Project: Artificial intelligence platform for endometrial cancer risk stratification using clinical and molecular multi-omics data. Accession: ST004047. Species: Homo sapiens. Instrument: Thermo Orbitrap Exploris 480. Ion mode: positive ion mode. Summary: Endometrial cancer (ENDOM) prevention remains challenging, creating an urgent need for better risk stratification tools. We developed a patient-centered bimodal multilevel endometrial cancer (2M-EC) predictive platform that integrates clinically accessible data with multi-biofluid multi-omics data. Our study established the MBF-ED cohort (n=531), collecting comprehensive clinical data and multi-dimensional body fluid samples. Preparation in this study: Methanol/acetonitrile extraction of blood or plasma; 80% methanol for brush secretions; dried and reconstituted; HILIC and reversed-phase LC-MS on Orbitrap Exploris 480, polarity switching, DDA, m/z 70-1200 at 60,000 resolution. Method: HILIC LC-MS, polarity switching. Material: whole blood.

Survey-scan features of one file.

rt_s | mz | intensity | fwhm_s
423 | 786.865 | 2.9e6 | 5
423 | 166.916 | 2.9e6 | 5
423 | 388.855 | 2.7e6 | 4
423 | 352.888 | 2.4e6 | 5
423 | 556.887 | 2.0e6 | 5
423 | 546.955 | 1.7e6 | 5
423 | 262.888 | 1.3e6 | 3
423 | 892.828 | 1.2e6 | 5
423 | 696.932 | 1.2e6 | 4
423 | 810.825 | 1.1e6 | 4
423 | 628.958 | 1.1e6 | 8
423 | 716.868 | 1.1e6 | 4
423 | 508.906 | 1.1e6 | 4
423 | 826.855 | 8.9e5 | 5
424 | 420.988 | 2.8e6 | 3
424 | 442.970 | 2.6e6 | 5
424 | 504.944 | 1.7e6 | 3
424 | 399.005 | 1.6e6 | 5
424 | 570.916 | 1.1e6 | 3
424 | 586.946 | 9.6e5 | 3
424 | 259.060 | 8.0e5 | 4
424 | 187.006 | 7.9e5 | 13
424 | 659.964 | 6.9e5 | 5
424 | 700.968 | 1.0e6 | 9
424 | 1003.007 | 7.9e5 | 5
425 | 733.035 | 2.1e6 | 7
425 | 714.988 | 1.4e6 | 8
425 | 782.971 | 9.7e5 | 7
425 | 189.087 | 8.8e5 | 3
425 | 864.974 | 8.4e5 | 5
425 | 1050.930 | 7.7e5 | 4
425 | 500.992 | 7.1e5 | 4
425 | 432.984 | 5.9e5 | 10
425 | 859.910 | 4.8e5 | 5
425 | 1012.879 | 4.8e5 | 4
426 | 221.051 | 6.0e6 | 21
426 | 592.991 | 5.8e6 | 6
426 | 510.988 | 5.7e6 | 7
426 | 569.029 | 5.3e6 | 6
426 | 651.033 | 4.1e6 | 6
426 | 756.996 | 3.7e6 | 6
426 | 468.977 | 3.4e6 | 7
426 | 698.955 | 3.0e6 | 5
426 | 780.958 | 2.9e6 | 6
426 | 527.019 | 2.8e6 | 6
426 | 839.001 | 2.6e6 | 6
426 | 616.952 | 2.3e6 | 7
426 | 632.983 | 2.2e6 | 7
426 | 862.962 | 2.1e6 | 6
426 | 295.031 | 2.0e6 | 6
426 | 623.051 | 2.0e6 | 5
426 | 579.088 | 1.9e6 | 5
426 | 921.003 | 1.6e6 | 5
426 | 944.965 | 1.6e6 | 5
426 | 601.070 | 1.5e6 | 5
426 | 535.125 | 1.5e6 | 5
426 | 729.015 | 1.3e6 | 3
426 | 317.012 | 1.3e6 | 5
426 | 383.042 | 1.2e6 | 5
426 | 804.920 | 1.2e6 | 7
426 | 724.927 | 1.1e6 | 6
426 | 765.928 | 1.1e6 | 5
426 | 992.888 | 1.0e6 | 3
426 | 663.044 | 1.0e6 | 3
426 | 823.969 | 9.3e5 | 3
426 | 239.064 | 9.0e5 | 3
426 | 834.980 | 9.0e5 | 3
426 | 777.908 | 8.5e5 | 6
426 | 671.945 | 8.1e5 | 5
426 | 1026.968 | 8.0e5 | 5
426 | 160.060 | 7.6e5 | 5
426 | 912.893 | 6.8e5 | 3
426 | 244.036 | 6.4e5 | 13
426 | 647.983 | 6.4e5 | 3
426 | 630.944 | 5.6e5 | 4
426 | 674.994 | 4.5e6 | 6
426 | 428.985 | 3.7e6 | 6
426 | 550.980 | 3.1e6 | 5
426 | 217.082 | 2.3e6 | 3
426 | 338.994 | 2.0e6 | 5
426 | 557.106 | 1.9e6 | 4
426 | 886.924 | 1.7e6 | 6
426 | 656.913 | 1.4e6 | 9
426 | 618.964 | 1.2e6 | 7
426 | 640.913 | 1.1e6 | 6
426 | 888.933 | 9.0e5 | 6
426 | 968.926 | 8.9e5 | 6
426 | 712.946 | 7.6e5 | 3
426 | 871.893 | 6.9e5 | 4
426 | 71.660 | 5.6e5 | 10
427 | 534.949 | 1.9e6 | 6
427 | 242.962 | 1.7e6 | 22
427 | 791.897 | 1.5e6 | 15
427 | 806.931 | 1.5e6 | 3
427 | 738.913 | 1.4e6 | 6
427 | 615.912 | 1.2e6 | 7
427 | 722.916 | 9.7e5 | 5
427 | 954.895 | 9.5e5 | 8
427 | 609.022 | 9.4e5 | 8
427 | 642.924 | 8.9e5 | 5
427 | 748.887 | 8.4e5 | 9
427 | 1074.890 | 8.0e5 | 4
427 | 801.871 | 7.8e5 | 3
427 | 820.916 | 7.8e5 | 5
427 | 407.039 | 7.5e5 | 4
427 | 104.997 | 7.3e5 | 12
427 | 513.003 | 7.0e5 | 17
428 | 709.894 | 1.5e6 | 10
428 | 815.860 | 1.1e6 | 4
428 | 574.910 | 9.9e5 | 14
428 | 533.909 | 9.6e5 | 13
428 | 847.931 | 8.3e5 | 4
428 | 753.947 | 8.1e5 | 6
428 | 1160.914 | 7.6e5 | 8
428 | 772.850 | 5.7e5 | 8
428 | 979.865 | 5.6e5 | 5
428 | 283.026 | 1.9e6 | 21
428 | 896.853 | 1.2e6 | 12
428 | 663.834 | 1.1e6 | 9
428 | 762.875 | 1.1e6 | 4
428 | 803.880 | 9.7e5 | 10
428 | 909.843 | 9.4e5 | 4
428 | 598.872 | 8.7e5 | 10
428 | 654.904 | 7.7e5 | 5
428 | 986.788 | 7.0e5 | 8
428 | 601.922 | 5.2e5 | 5
429 | 684.925 | 3.9e6 | 18
429 | 856.861 | 3.2e6 | 12
429 | 938.864 | 2.4e6 | 9
429 | 766.929 | 2.2e6 | 19
429 | 639.873 | 1.7e6 | 3
429 | 742.910 | 1.5e6 | 11
429 | 627.892 | 1.5e6 | 11
429 | 721.876 | 1.4e6 | 9
429 | 766.873 | 9.8e5 | 15
429 | 545.888 | 9.4e5 | 11
429 | 885.882 | 9.2e5 | 7
429 | 1102.871 | 9.1e5 | 15
429 | 838.812 | 6.2e5 | 11
429 | 1002.819 | 5.5e5 | 5
429 | 456.944 | 4.7e5 | 9
430 | 414.955 | 5.9e6 | 21
430 | 602.922 | 5.3e6 | 19
430 | 660.908 | 1.6e6 | 19
430 | 1020.867 | 1.4e6 | 15
430 | 348.997 | 1.2e6 | 17
430 | 680.873 | 1.2e6 | 7
430 | 431.000 | 1.1e6 | 21
430 | 848.874 | 1.0e6 | 13
430 | 130.958 | 1.0e6 | 20
430 | 388.990 | 8.0e5 | 13
430 | 1068.789 | 6.7e5 | 5
430 | 430.929 | 6.6e5 | 13
430 | 557.870 | 6.0e5 | 8
430 | 774.858 | 3.3e6 | 11
430 | 962.826 | 1.7e6 | 9
430 | 78.956 | 1.4e6 | 20
430 | 904.784 | 1.3e6 | 11
430 | 872.892 | 1.3e6 | 15
430 | 733.856 | 1.2e6 | 8
430 | 1044.829 | 9.2e5 | 9
430 | 146.925 | 8.2e5 | 12
430 | 594.935 | 7.2e5 | 13
430 | 1010.748 | 6.8e5 | 9
430 | 828.880 | 6.6e5 | 7
430 | 693.859 | 5.0e5 | 9
430 | 1116.712 | 4.9e5 | 8
430 | 702.825 | 4.9e5 | 9
430 | 540.831 | 4.8e5 | 9
431 | 708.887 | 3.6e6 | 11
431 | 512.932 | 1.0e6 | 17
431 | 684.869 | 9.6e5 | 19
431 | 622.833 | 9.6e5 | 9
431 | 769.799 | 8.2e5 | 8
431 | 786.837 | 8.0e5 | 7
431 | 569.850 | 7.5e5 | 7
431 | 781.778 | 7.0e5 | 9
431 | 868.839 | 5.4e5 | 6
432 | 790.889 | 2.9e6 | 11
432 | 822.782 | 1.8e6 | 10
432 | 481.930 | 1.2e6 | 20
432 | 578.904 | 1.2e6 | 14
432 | 651.854 | 1.1e6 | 11
432 | 748.793 | 8.8e5 | 6
432 | 704.836 | 8.5e5 | 7
432 | 675.815 | 8.2e5 | 9
432 | 618.896 | 7.0e5 | 11
432 | 1092.751 | 6.5e5 | 9
432 | 586.891 | 6.0e6 | 15
432 | 610.852 | 2.9e6 | 11
432 | 880.822 | 1.9e6 | 8
432 | 798.819 | 1.7e6 | 13
432 | 928.745 | 1.5e6 | 9
432 | 687.795 | 9.5e5 | 9
432 | 827.840 | 9.3e5 | 7
432 | 370.052 | 8.8e5 | 12
432 | 160.901 | 6.7e5 | 9
432 | 872.837 | 6.4e5 | 11
432 | 666.791 | 6.2e5 | 6
432 | 736.781 | 6.0e5 | 5
